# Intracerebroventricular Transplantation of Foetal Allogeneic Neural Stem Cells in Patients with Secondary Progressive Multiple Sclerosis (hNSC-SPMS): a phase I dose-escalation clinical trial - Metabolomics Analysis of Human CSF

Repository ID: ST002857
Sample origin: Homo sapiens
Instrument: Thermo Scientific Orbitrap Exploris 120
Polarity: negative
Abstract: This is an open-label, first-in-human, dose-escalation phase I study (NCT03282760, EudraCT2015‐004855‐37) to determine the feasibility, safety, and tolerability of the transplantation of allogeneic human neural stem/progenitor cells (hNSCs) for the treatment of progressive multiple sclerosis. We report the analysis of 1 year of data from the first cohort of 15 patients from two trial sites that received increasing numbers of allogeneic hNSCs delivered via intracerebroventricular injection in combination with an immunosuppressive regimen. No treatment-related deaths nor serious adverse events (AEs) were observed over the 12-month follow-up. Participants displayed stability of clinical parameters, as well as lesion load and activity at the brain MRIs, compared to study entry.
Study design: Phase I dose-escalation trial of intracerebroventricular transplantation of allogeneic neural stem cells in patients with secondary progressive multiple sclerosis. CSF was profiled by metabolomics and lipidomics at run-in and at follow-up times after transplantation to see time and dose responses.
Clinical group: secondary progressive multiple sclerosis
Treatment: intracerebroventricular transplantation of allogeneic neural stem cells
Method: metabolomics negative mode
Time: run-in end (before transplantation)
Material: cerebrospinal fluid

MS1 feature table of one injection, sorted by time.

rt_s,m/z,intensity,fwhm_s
107,163.840,9.4e4,4
107,303.961,6.6e4,13
107,221.958,2.3e5,44
107,541.266,2.3e5,1
107,360.239,1.3e5,1
107,106.041,1.0e5,4
107,151.040,9.7e4,1
107,171.048,9.3e4,2
108,539.250,2.0e5,1
108,207.012,1.5e5,1
108,168.989,9.1e5,1
108,183.005,7.0e5,1
108,212.979,4.7e5,1
108,227.041,3.9e5,1
108,178.067,3.0e5,1
108,177.968,2.8e5,34
108,215.129,2.6e5,1
108,149.010,2.3e5,1
108,168.020,2.2e5,1
108,203.002,1.7e5,2
108,287.150,1.3e5,1
108,169.087,1.3e5,2
108,311.666,1.0e5,1
108,191.056,7.0e4,3
108,183.103,4.3e5,1
108,241.996,3.7e5,1
108,159.103,3.5e5,1
108,185.075,3.2e5,1
108,263.628,2.1e5,1
108,165.056,1.5e5,1
108,174.955,1.2e5,43
108,221.082,1.2e6,1
108,214.145,6.8e5,1
108,255.124,1.1e5,2
108,203.129,9.9e4,2
108,229.018,8.3e4,1
108,275.150,7.1e4,2
109,162.020,2.2e5,1
109,192.083,2.1e5,1
109,417.213,1.2e5,1
109,257.139,1.1e5,5
109,213.113,8.5e4,3
109,239.092,1.2e6,1
109,236.096,6.7e5,1
109,301.166,2.8e5,1
109,205.072,1.9e5,1
109,197.020,1.3e5,1
109,234.064,1.2e5,1
109,263.060,1.1e5,1
109,567.318,6.4e4,1
109,148.040,6.5e5,1
109,241.073,6.5e5,1
109,173.118,4.3e5,2
109,278.995,3.9e5,1
109,115.076,3.7e5,2
109,213.024,2.9e5,2
109,245.139,2.4e5,1
109,413.200,2.2e5,1
109,226.007,1.9e5,1
109,359.171,1.6e5,1
109,464.302,1.5e5,1
109,269.140,1.2e5,3
109,192.067,7.3e4,1
109,195.103,6.4e4,7
109,225.008,1.4e6,1
109,431.229,6.0e5,1
109,253.145,5.2e5,1
109,249.078,4.2e5,1
109,229.145,3.8e5,1
109,149.061,3.8e5,1
109,519.149,1.2e5,1
109,289.166,1.1e5,1
109,87.045,9.1e4,69
109,259.155,6.8e4,5
109,127.040,6.8e4,5
110,228.161,1.4e6,1
110,497.167,4.0e5,1
110,241.144,1.4e5,5
110,157.069,1.1e5,4
110,235.101,8.4e4,3
110,315.181,1.4e6,2
110,255.088,6.1e5,1
110,180.056,3.6e5,1
110,162.046,3.5e5,1
110,163.025,2.0e5,1
110,195.066,1.9e5,1
110,207.103,1.1e5,1
110,215.033,1.0e5,2
110,303.145,9.5e4,2
110,207.051,9.3e4,2
110,255.590,8.4e4,1
110,279.127,6.6e4,1
110,371.190,2.1e5,1
110,321.068,1.4e5,4
110,219.088,9.1e4,2
110,93.001,8.9e4,5
110,269.212,7.8e4,16
110,277.075,7.1e4,1
111,230.140,9.2e5,1
111,369.174,8.2e5,1
